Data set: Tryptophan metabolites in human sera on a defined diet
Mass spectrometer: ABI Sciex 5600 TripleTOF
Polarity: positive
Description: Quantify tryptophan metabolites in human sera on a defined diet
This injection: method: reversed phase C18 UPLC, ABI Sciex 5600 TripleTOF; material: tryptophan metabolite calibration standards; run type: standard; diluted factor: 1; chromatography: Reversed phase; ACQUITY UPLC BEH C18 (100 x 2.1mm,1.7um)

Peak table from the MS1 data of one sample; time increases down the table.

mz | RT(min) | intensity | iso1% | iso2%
240.226 | 10.96 | 6.1e1 | - | -
255.262 | 10.96 | 5.8e1 | - | -
305.196 | 11.00 | 1.7e2 | - | -
215.150 | 11.00 | 1.6e2 | - | -
293.209 | 11.00 | 1.5e2 | - | -
275.924 | 11.00 | 1.4e2 | - | -
270.312 | 11.00 | 1.2e2 | - | -
336.171 | 11.00 | 1.1e2 | - | -
199.118 | 11.00 | 1.0e2 | - | -
184.905 | 11.00 | 9.5e1 | - | -
218.133 | 11.00 | 9.3e1 | - | -
108.971 | 11.00 | 9.3e1 | - | -
225.138 | 11.00 | 8.2e1 | - | -
151.091 | 11.00 | 8.0e1 | - | -
260.916 | 11.00 | 7.8e1 | - | -
372.148 | 11.00 | 7.1e1 | - | -
224.096 | 11.00 | 6.5e1 | - | -
139.090 | 11.00 | 5.9e1 | - | -
87.051 | 11.00 | 5.4e1 | - | -
201.911 | 11.00 | 5.3e1 | - | -
156.058 | 11.00 | 3.9e1 | - | -
161.029 | 11.04 | 2.1e2 | - | -
103.965 | 11.04 | 1.8e2 | - | -
193.144 | 11.04 | 1.5e2 | - | -
133.941 | 11.04 | 1.2e2 | - | -
167.122 | 11.04 | 1.1e2 | - | -
146.948 | 11.04 | 1.0e2 | - | -
279.126 | 11.08 | 1.4e2 | - | -
353.362 | 11.08 | 1.3e2 | - | -
128.082 | 11.08 | 1.1e2 | - | -
68.998 | 11.08 | 1.1e2 | - | -
171.099 | 11.08 | 1.0e2 | - | -
131.999 | 11.08 | 7.9e1 | - | -
258.127 | 11.08 | 7.6e1 | - | -
140.976 | 11.08 | 6.6e1 | - | -
88.119 | 11.08 | 5.8e1 | - | -
99.088 | 11.08 | 5.7e1 | - | -
207.973 | 11.08 | 5.1e1 | - | -
139.976 | 11.08 | 5.0e1 | - | -
95.058 | 11.08 | 4.8e1 | - | -
132.078 | 11.16 | 1.4e2 | - | -
155.100 | 11.16 | 9.2e1 | - | -
141.083 | 11.16 | 7.5e1 | - | -
113.117 | 11.16 | 6.8e1 | - | -
88.083 | 11.16 | 4.6e1 | - | -
371.150 | 11.19 | 2.4e2 | - | -
128.982 | 11.19 | 2.0e2 | - | -
115.950 | 11.19 | 1.9e2 | - | -
215.914 | 11.19 | 1.8e2 | - | -
144.116 | 11.19 | 1.6e2 | - | -
133.114 | 11.19 | 1.5e2 | - | -
393.348 | 11.19 | 1.5e2 | - | -
183.097 | 11.19 | 1.3e2 | - | -
392.336 | 11.19 | 1.3e2 | - | -
98.991 | 11.19 | 9.8e1 | - | -
138.141 | 11.19 | 7.7e1 | - | -
143.949 | 11.19 | 5.9e1 | - | -
64.002 | 11.19 | 5.2e1 | - | -
72.086 | 11.23 | 4.8e1 | - | -
214.278 | 11.27 | 2.2e2 | - | -
235.125 | 11.27 | 9.4e1 | - | -
223.158 | 11.27 | 6.6e1 | - | -
191.126 | 11.31 | 1.4e2 | - | -
253.207 | 11.31 | 1.2e2 | - | -
197.175 | 11.31 | 8.0e1 | - | -
137.110 | 11.31 | 6.3e1 | - | -
76.939 | 11.31 | 5.2e1 | - | -
171.016 | 11.35 | 2.4e2 | - | -
133.944 | 11.35 | 2.3e2 | - | -
157.100 | 11.35 | 2.0e2 | - | -
122.976 | 11.35 | 2.0e2 | - | -
172.011 | 11.35 | 2.0e2 | - | -
123.091 | 11.35 | 1.7e2 | - | -
206.113 | 11.35 | 1.3e2 | - | -
129.080 | 11.35 | 1.3e2 | - | -
87.950 | 11.35 | 1.3e2 | - | -
196.909 | 11.35 | 1.3e2 | - | -
154.983 | 11.35 | 1.2e2 | - | -
209.138 | 11.35 | 1.2e2 | - | -
201.111 | 11.35 | 1.0e2 | - | -
116.081 | 11.35 | 6.9e1 | - | -
52.009 | 11.35 | 6.6e1 | - | -
113.069 | 11.35 | 5.9e1 | - | -
157.140 | 11.35 | 4.6e1 | - | -
135.094 | 11.39 | 1.5e2 | - | -
163.959 | 11.39 | 7.0e1 | - | -
56.015 | 11.39 | 7.0e1 | - | -
112.087 | 11.39 | 5.5e1 | - | -
80.946 | 11.39 | 5.3e1 | - | -
197.935 | 11.39 | 5.1e1 | - | -
198.098 | 11.39 | 4.5e1 | - | -
59.934 | 11.39 | 4.4e1 | - | -
150.044 | 11.46 | 5.3e1 | - | -
82.020 | 11.46 | 3.9e1 | - | -
230.274 | 11.50 | 1.7e2 | - | -
211.120 | 11.50 | 1.7e2 | - | -
130.099 | 11.50 | 1.6e2 | - | -
122.092 | 11.50 | 1.4e2 | - | -
185.004 | 11.50 | 1.3e2 | - | -
218.955 | 11.50 | 1.1e2 | - | -
121.977 | 11.50 | 9.7e1 | - | -
109.074 | 11.50 | 8.8e1 | - | -
132.015 | 11.50 | 7.6e1 | - | -
55.044 | 11.50 | 7.3e1 | - | -
128.044 | 11.50 | 5.9e1 | - | -
140.987 | 11.50 | 5.7e1 | - | -
341.138 | 11.54 | 2.2e2 | - | -
303.922 | 11.54 | 1.3e2 | - | -
349.226 | 11.54 | 9.6e1 | - | -
355.151 | 11.54 | 7.1e1 | - | -
245.886 | 11.54 | 6.5e1 | - | -
194.142 | 11.58 | 2.4e2 | - | -
234.009 | 11.58 | 2.3e2 | - | -
279.193 | 11.58 | 2.3e2 | - | -
164.163 | 11.58 | 2.2e2 | - | -
170.116 | 11.58 | 2.1e2 | - | -
197.103 | 11.58 | 2.0e2 | - | -
172.996 | 11.58 | 1.9e2 | - | -
383.346 | 11.58 | 1.8e2 | - | -
169.141 | 11.58 | 1.6e2 | - | -
127.972 | 11.58 | 1.6e2 | - | -
115.103 | 11.58 | 1.6e2 | - | -
191.125 | 11.58 | 1.5e2 | - | -
165.109 | 11.58 | 1.5e2 | - | -
199.117 | 11.58 | 1.5e2 | - | -
100.942 | 11.58 | 1.4e2 | - | -
151.089 | 11.58 | 1.4e2 | - | -
110.019 | 11.58 | 1.3e2 | - | -
257.279 | 11.58 | 1.3e2 | - | -
178.180 | 11.58 | 1.3e2 | - | -
184.905 | 11.58 | 1.3e2 | - | -
116.983 | 11.58 | 1.2e2 | - | -
201.030 | 11.58 | 1.2e2 | - | -
135.939 | 11.58 | 1.2e2 | - | -
186.006 | 11.58 | 1.2e2 | - | -
217.885 | 11.58 | 1.2e2 | - | -
144.974 | 11.58 | 1.2e2 | - | -
81.944 | 11.58 | 1.2e2 | - | -
139.089 | 11.58 | 1.1e2 | - | -
307.187 | 11.58 | 1.1e2 | - | -
213.915 | 11.58 | 1.1e2 | - | -
229.242 | 11.58 | 1.0e2 | - | -
221.142 | 11.58 | 1.0e2 | - | -
120.092 | 11.58 | 1.0e2 | - | -
127.051 | 11.58 | 1.0e2 | - | -
223.089 | 11.58 | 9.8e1 | - | -
86.103 | 11.58 | 9.6e1 | - | -
223.123 | 11.58 | 9.3e1 | - | -
215.999 | 11.58 | 9.1e1 | - | -
197.142 | 11.58 | 9.0e1 | - | -
158.098 | 11.58 | 8.2e1 | - | -
309.205 | 11.58 | 7.9e1 | - | -
128.094 | 11.58 | 7.8e1 | - | -
189.148 | 11.58 | 7.1e1 | - | -
138.070 | 11.58 | 6.5e1 | - | -
88.081 | 11.58 | 6.2e1 | - | -
350.299 | 11.65 | 2.3e2 | - | -
223.157 | 11.65 | 2.0e2 | - | -
212.907 | 11.65 | 1.5e2 | - | -
165.082 | 11.65 | 1.3e2 | - | -
223.194 | 11.65 | 9.8e1 | - | -
125.977 | 11.69 | 2.4e2 | - | -
266.185 | 11.69 | 2.3e2 | - | -
265.212 | 11.69 | 1.1e2 | - | -
177.076 | 11.69 | 9.3e1 | - | -
183.118 | 11.69 | 5.5e1 | - | -
140.107 | 11.73 | 2.4e2 | - | -
249.145 | 11.73 | 2.0e2 | - | -
293.210 | 11.73 | 2.0e2 | - | -
90.953 | 11.73 | 1.9e2 | - | -
225.985 | 11.73 | 1.9e2 | - | -
143.121 | 11.73 | 1.9e2 | - | -
372.154 | 11.73 | 1.7e2 | - | -
84.952 | 11.73 | 1.6e2 | - | -
135.130 | 11.73 | 1.6e2 | - | -
291.190 | 11.73 | 1.5e2 | - | -
107.960 | 11.73 | 1.3e2 | - | -
141.107 | 11.73 | 1.3e2 | - | -
179.093 | 11.73 | 1.3e2 | - | -
115.953 | 11.73 | 1.2e2 | - | -
135.092 | 11.73 | 1.2e2 | - | -
255.262 | 11.73 | 1.2e2 | - | -
133.114 | 11.73 | 1.1e2 | - | -
112.087 | 11.73 | 1.1e2 | - | -
122.074 | 11.73 | 9.6e1 | - | -
269.172 | 11.73 | 9.4e1 | - | -
111.975 | 11.73 | 9.4e1 | - | -
121.076 | 11.73 | 7.9e1 | - | -
148.104 | 11.77 | 7.3e1 | - | -
203.076 | 11.81 | 2.2e2 | - | -
234.013 | 11.81 | 1.5e2 | - | -
139.978 | 11.81 | 1.3e2 | - | -
127.087 | 11.81 | 1.0e2 | - | -
147.060 | 11.81 | 7.8e1 | - | -
242.135 | 11.81 | 6.9e1 | - | -
143.096 | 11.81 | 6.0e1 | - | -
185.116 | 11.85 | 1.3e2 | - | -
268.135 | 11.85 | 1.2e2 | - | -
133.041 | 11.85 | 1.1e2 | - | -
218.137 | 11.88 | 1.9e2 | - | -
153.143 | 11.88 | 1.5e2 | - | -
229.172 | 11.88 | 1.3e2 | - | -
115.087 | 11.88 | 1.2e2 | - | -
85.071 | 11.88 | 5.1e1 | - | -
237.175 | 11.92 | 1.7e2 | - | -
85.001 | 11.92 | 1.5e2 | - | -
74.065 | 11.92 | 8.9e1 | - | -
135.057 | 11.92 | 6.4e1 | - | -
149.074 | 11.92 | 6.2e1 | - | -
132.976 | 11.92 | 5.3e1 | - | -
176.993 | 11.96 | 2.3e2 | - | -
86.949 | 11.96 | 2.1e2 | - | -
99.958 | 11.96 | 2.0e2 | - | -
221.107 | 11.96 | 2.0e2 | - | -
185.135 | 11.96 | 1.8e2 | - | -
170.114 | 11.96 | 1.7e2 | - | -
393.346 | 11.96 | 1.6e2 | - | -
171.166 | 11.96 | 1.5e2 | - | -
131.964 | 11.96 | 1.5e2 | - | -
155.099 | 11.96 | 1.5e2 | - | -
211.118 | 11.96 | 1.4e2 | - | -
327.122 | 11.96 | 1.3e2 | - | -
179.163 | 11.96 | 1.2e2 | - | -
109.092 | 11.96 | 1.1e2 | - | -
226.978 | 11.96 | 1.1e2 | - | -
195.161 | 11.96 | 1.0e2 | - | -
100.120 | 11.96 | 8.8e1 | - | -
281.173 | 11.96 | 7.4e1 | - | -
85.948 | 12.00 | 1.9e2 | - | -
349.227 | 12.00 | 1.4e2 | - | -
55.044 | 12.00 | 1.2e2 | - | -
61.011 | 12.00 | 1.1e2 | - | -
121.040 | 12.00 | 9.8e1 | - | -
99.053 | 12.00 | 9.6e1 | - | -
263.195 | 12.00 | 8.2e1 | - | -
83.056 | 12.00 | 6.8e1 | - | -
127.090 | 12.00 | 6.8e1 | - | -
129.983 | 12.00 | 6.7e1 | - | -
52.009 | 12.00 | 5.5e1 | - | -
72.086 | 12.00 | 5.2e1 | - | -
124.051 | 12.00 | 5.1e1 | - | -
76.937 | 12.00 | 4.3e1 | - | -
169.105 | 12.04 | 2.3e2 | - | -
220.138 | 12.04 | 2.0e2 | - | -
128.982 | 12.04 | 1.7e2 | - | -
263.158 | 12.04 | 1.2e2 | - | -
123.129 | 12.04 | 9.4e1 | - | -
119.097 | 12.04 | 9.2e1 | - | -
204.161 | 12.04 | 8.2e1 | - | -
309.207 | 12.04 | 7.4e1 | - | -
81.059 | 12.08 | 1.9e2 | - | -
91.062 | 12.08 | 1.7e2 | - | -
125.105 | 12.08 | 1.4e2 | - | -
201.100 | 12.08 | 1.2e2 | - | -
144.080 | 12.08 | 1.2e2 | - | -
240.226 | 12.08 | 1.2e2 | - | -
196.910 | 12.08 | 7.3e1 | - | -
97.109 | 12.08 | 4.2e1 | - | -
371.359 | 12.11 | 2.3e2 | - | -
167.089 | 12.11 | 2.2e2 | - | -
95.094 | 12.11 | 2.2e2 | - | -
132.079 | 12.11 | 2.0e2 | - | -
267.154 | 12.11 | 1.9e2 | - | -
155.095 | 12.11 | 1.9e2 | - | -
100.084 | 12.11 | 1.9e2 | - | -
123.066 | 12.11 | 1.7e2 | - | -
91.512 | 12.11 | 1.7e2 | - | -
229.169 | 12.11 | 1.6e2 | - | -
93.078 | 12.11 | 1.6e2 | - | -
111.091 | 12.11 | 1.6e2 | - | -
323.189 | 12.11 | 1.3e2 | - | -
158.134 | 12.11 | 1.3e2 | - | -
200.095 | 12.11 | 1.3e2 | - | -
197.141 | 12.11 | 1.1e2 | - | -
351.220 | 12.11 | 1.1e2 | - | -
211.161 | 12.11 | 1.1e2 | - | -
207.197 | 12.11 | 1.1e2 | - | -
265.136 | 12.11 | 1.0e2 | - | -
166.105 | 12.11 | 7.6e1 | - | -
152.085 | 12.11 | 7.3e1 | - | -
104.080 | 12.15 | 6.2e1 | - | -
209.141 | 12.19 | 2.0e2 | - | -
221.143 | 12.19 | 1.9e2 | - | -
182.982 | 12.19 | 1.8e2 | - | -
311.183 | 12.19 | 1.7e2 | - | -
195.142 | 12.19 | 1.7e2 | - | -
129.080 | 12.19 | 1.5e2 | - | -
251.158 | 12.19 | 1.5e2 | - | -
128.081 | 12.19 | 1.1e2 | - | -
111.128 | 12.19 | 8.6e1 | - | -
52.021 | 12.23 | 2.1e2 | - | -
158.100 | 12.23 | 7.8e1 | - | -
140.988 | 12.23 | 6.8e1 | - | -
79.005 | 12.31 | 1.4e2 | - | -
53.847 | 12.31 | 1.3e2 | - | -
102.100 | 12.31 | 1.2e2 | - | -
113.070 | 12.31 | 9.4e1 | - | -
57.938 | 12.31 | 9.0e1 | - | -
291.196 | 12.31 | 8.9e1 | - | -
97.073 | 12.31 | 8.6e1 | - | -
111.972 | 12.31 | 7.2e1 | - | -
56.015 | 12.31 | 7.1e1 | - | -
143.097 | 12.31 | 6.3e1 | - | -
97.974 | 12.34 | 2.2e2 | - | -
144.117 | 12.34 | 2.0e2 | - | -
241.135 | 12.34 | 2.0e2 | - | -
237.212 | 12.34 | 1.9e2 | - | -
121.113 | 12.34 | 1.7e2 | - | -
144.998 | 12.34 | 1.7e2 | - | -
183.158 | 12.34 | 1.6e2 | - | -
113.045 | 12.34 | 1.5e2 | - | -
217.185 | 12.34 | 1.4e2 | - | -
138.142 | 12.34 | 1.3e2 | - | -
277.173 | 12.34 | 1.3e2 | - | -
199.192 | 12.34 | 1.1e2 | - | -
181.950 | 12.34 | 1.0e2 | - | -
369.235 | 12.34 | 9.7e1 | - | -
265.210 | 12.34 | 8.2e1 | - | -
108.971 | 12.34 | 7.9e1 | - | -
105.079 | 12.34 | 7.7e1 | - | -
171.116 | 12.50 | 2.4e2 | - | -
191.126 | 12.50 | 1.8e2 | - | -
219.162 | 12.50 | 1.7e2 | - | -
395.216 | 12.50 | 1.7e2 | - | -
179.162 | 12.50 | 1.6e2 | - | -
122.976 | 12.50 | 1.4e2 | - | -
331.251 | 12.50 | 1.3e2 | - | -
123.062 | 12.50 | 1.2e2 | - | -
269.173 | 12.50 | 1.1e2 | - | -
155.124 | 12.50 | 1.1e2 | - | -
120.093 | 12.50 | 9.4e1 | - | -
172.118 | 12.50 | 8.6e1 | - | -
183.124 | 12.50 | 8.5e1 | - | -
135.940 | 12.50 | 6.4e1 | - | -
208.969 | 12.54 | 1.2e2 | - | -
274.126 | 12.54 | 1.1e2 | - | -
215.115 | 12.54 | 1.1e2 | - | -
268.137 | 12.54 | 1.0e2 | - | -
266.181 | 12.54 | 8.6e1 | - | -
301.182 | 12.57 | 1.5e2 | - | -
223.121 | 12.57 | 1.4e2 | - | -
251.154 | 12.57 | 1.4e2 | - | -
372.233 | 12.57 | 1.0e2 | - | -
137.109 | 12.57 | 8.7e1 | - | -
171.098 | 12.61 | 1.4e2 | - | -
278.215 | 12.61 | 1.2e2 | - | -
293.174 | 12.61 | 1.1e2 | - | -
372.150 | 12.61 | 8.3e1 | - | -
259.152 | 12.61 | 8.1e1 | - | -
240.226 | 12.61 | 7.1e1 | - | -
105.043 | 12.61 | 5.9e1 | - | -
135.058 | 12.61 | 5.5e1 | - | -
313.183 | 12.65 | 2.4e2 | - | -
207.160 | 12.65 | 1.3e2 | - | -
197.142 | 12.65 | 1.1e2 | - | -
267.192 | 12.65 | 9.9e1 | - | -
98.992 | 12.69 | 2.3e2 | - | -
195.158 | 12.69 | 1.6e2 | - | -
209.176 | 12.69 | 1.4e2 | - | -
167.125 | 12.69 | 1.2e2 | - | -
272.294 | 12.69 | 1.1e2 | - | -
249.177 | 12.69 | 1.1e2 | - | -
236.968 | 12.69 | 1.0e2 | - | -
255.261 | 12.69 | 9.3e1 | - | -
115.085 | 12.69 | 7.3e1 | - | -
186.006 | 12.69 | 6.2e1 | - | -
215.152 | 12.73 | 2.4e2 | - | -
279.128 | 12.73 | 2.4e2 | - | -
229.168 | 12.73 | 2.3e2 | - | -
311.223 | 12.73 | 2.3e2 | - | -
221.179 | 12.73 | 2.3e2 | - | -
187.080 | 12.73 | 2.2e2 | - | -
223.195 | 12.73 | 2.2e2 | - | -
323.187 | 12.73 | 2.2e2 | - | -
263.195 | 12.73 | 2.1e2 | - | -
157.100 | 12.73 | 2.1e2 | - | -
300.182 | 12.73 | 2.0e2 | - | -
281.204 | 12.73 | 2.0e2 | - | -
367.346 | 12.73 | 1.9e2 | - | -
271.186 | 12.73 | 1.8e2 | - | -
270.312 | 12.73 | 1.8e2 | - | -
147.129 | 12.73 | 1.5e2 | - | -
177.183 | 12.73 | 1.5e2 | - | -
429.300 | 12.73 | 1.5e2 | - | -
314.186 | 12.73 | 1.5e2 | - | -
345.200 | 12.73 | 1.5e2 | - | -
203.075 | 12.73 | 1.3e2 | - | -
221.139 | 12.73 | 1.3e2 | - | -
233.179 | 12.73 | 1.1e2 | - | -
239.267 | 12.73 | 1.1e2 | - | -
247.157 | 12.73 | 1.0e2 | - | -
151.092 | 12.73 | 1.0e2 | - | -
280.133 | 12.73 | 9.8e1 | - | -
312.190 | 12.73 | 9.1e1 | - | -
269.244 | 12.73 | 8.9e1 | - | -
165.083 | 12.73 | 8.8e1 | - | -
243.150 | 12.73 | 8.4e1 | - | -
90.984 | 12.73 | 7.6e1 | - | -
179.126 | 12.77 | 2.2e2 | - | -
185.136 | 12.77 | 2.0e2 | - | -
